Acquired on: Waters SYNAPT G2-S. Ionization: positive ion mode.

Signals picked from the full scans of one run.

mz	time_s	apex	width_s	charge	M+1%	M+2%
764.214	1135	9.5e2	57	-	-	-
786.605	1135	6.6e2	77	-	-	-
103.076	1135	6.1e2	324	-	-	-
700.562	1135	4.7e2	33	-	-	-
823.763	1135	4.5e2	32	-	-	-
344.992	1135	4.2e2	20	-	-	-
631.110	1135	4.0e2	32	-	-	-
427.389	1135	3.8e2	53	-	-	-
578.123	1135	3.2e2	25	-	-	-
357.211	1135	2.7e2	40	-	-	-
487.504	1140	9.4e2	52	-	-	-
305.154	1140	6.4e2	32	-	-	-
711.205	1140	5.1e2	106	-	-	-
307.203	1140	4.0e2	25	-	-	-
847.743	1140	3.4e2	25	-	-	-
282.993	1140	3.3e2	33	-	-	-
154.122	1140	3.3e2	25	-	-	-
289.139	1140	3.2e2	35	-	-	-
235.180	1140	2.9e2	25	-	-	-
242.284	1143	1.0e3	203	-	-	-
796.729	1143	6.8e2	100	-	-	-
723.503	1143	6.0e2	110	-	-	-
259.282	1143	5.6e2	97	-	-	-
764.207	1143	5.1e2	130	-	-	-
497.235	1143	4.0e2	41	-	-	-
238.198	1143	3.2e2	48	-	-	-
311.268	1143	2.9e2	32	-	-	-
182.191	1147	1.1e3	162	-	-	-
369.428	1147	4.5e2	170	-	-	-
227.201	1147	4.1e2	89	-	-	-
537.483	1147	3.8e2	37	-	-	-
117.091	1147	3.2e2	15	-	-	-
710.213	1152	8.0e2	24	-	-	-
665.457	1152	3.8e2	82	-	-	-
170.166	1152	3.3e2	113	-	-	-
783.150	1152	3.0e2	45	-	-	-
139.123	1155	1.0e3	211	-	-	-
371.230	1155	7.0e2	45	-	-	-
292.191	1155	4.8e2	105	-	-	-
289.141	1155	4.6e2	40	-	-	-
584.468	1155	4.5e2	85	-	-	-
268.300	1155	4.3e2	33	-	-	-
355.218	1155	4.3e2	40	-	-	-
781.146	1160	1.0e3	137	-	-	-
519.138	1160	5.6e2	133	-	-	-
849.756	1160	5.5e2	24	-	-	-
388.253	1160	5.0e2	186	-	-	-
441.320	1160	4.9e2	130	-	-	-
374.341	1160	4.8e2	354	-	-	-
250.190	1160	4.7e2	78	-	-	-
349.329	1160	4.5e2	37	-	-	-
311.204	1160	4.0e2	41	-	-	-
509.361	1160	2.7e2	24	-	-	-
196.169	1160	2.3e2	24	-	-	-
780.146	1164	1.2e3	65	-	-	-
239.148	1164	8.1e2	82	-	-	-
314.283	1164	4.5e2	44	-	-	-
324.985	1164	4.3e2	70	-	-	-
324.232	1164	4.2e2	40	-	-	-
709.128	1164	4.0e2	80	-	-	-
264.196	1164	3.5e2	44	-	-	-
322.136	1164	2.5e2	28	-	-	-
503.108	1168	1.1e3	41	-	-	-
707.119	1168	8.3e2	57	-	-	-
822.754	1168	7.1e2	37	-	-	-
457.271	1168	5.0e2	52	-	-	-
556.437	1172	7.1e2	48	-	-	-
693.173	1172	7.1e2	32	-	-	-
188.128	1172	4.0e2	32	-	-	-
811.753	1172	3.9e2	45	-	-	-
149.096	1172	3.4e2	40	-	-	-
282.050	1175	1.2e3	77	-	-	-
270.315	1175	4.3e2	40	-	-	-
621.391	1175	3.6e2	24	-	-	-
224.175	1175	3.3e2	28	-	-	-
221.083	1180	7.3e2	41	-	-	-
564.358	1180	5.8e2	175	-	-	-
688.520	1180	5.4e2	28	-	-	-
838.237	1180	5.0e2	72	-	-	-
439.194	1180	4.9e2	68	-	-	-
162.091	1180	4.5e2	82	-	-	-
836.750	1180	4.2e2	33	-	-	-
280.189	1180	4.2e2	28	-	-	-
834.741	1180	3.0e2	25	-	-	-
166.109	1180	2.8e2	24	-	-	-
371.226	1184	8.7e2	97	-	-	-
614.169	1184	7.6e2	60	-	-	-
305.153	1184	6.1e2	25	-	-	-
343.016	1184	5.3e2	85	-	-	-
104.107	1184	4.9e2	162	-	-	-
431.086	1184	4.3e2	57	-	-	-
665.417	1184	3.8e2	68	-	-	-
684.561	1184	3.6e2	33	-	-	-
348.326	1188	1.0e3	57	-	-	-
109.101	1188	4.4e2	53	-	-	-
696.433	1188	3.9e2	37	-	-	-
359.203	1188	2.6e2	37	-	-	-
780.157	1192	7.0e2	32	-	-	-
312.362	1192	6.7e2	155	-	-	-
199.180	1192	5.6e2	61	-	-	-
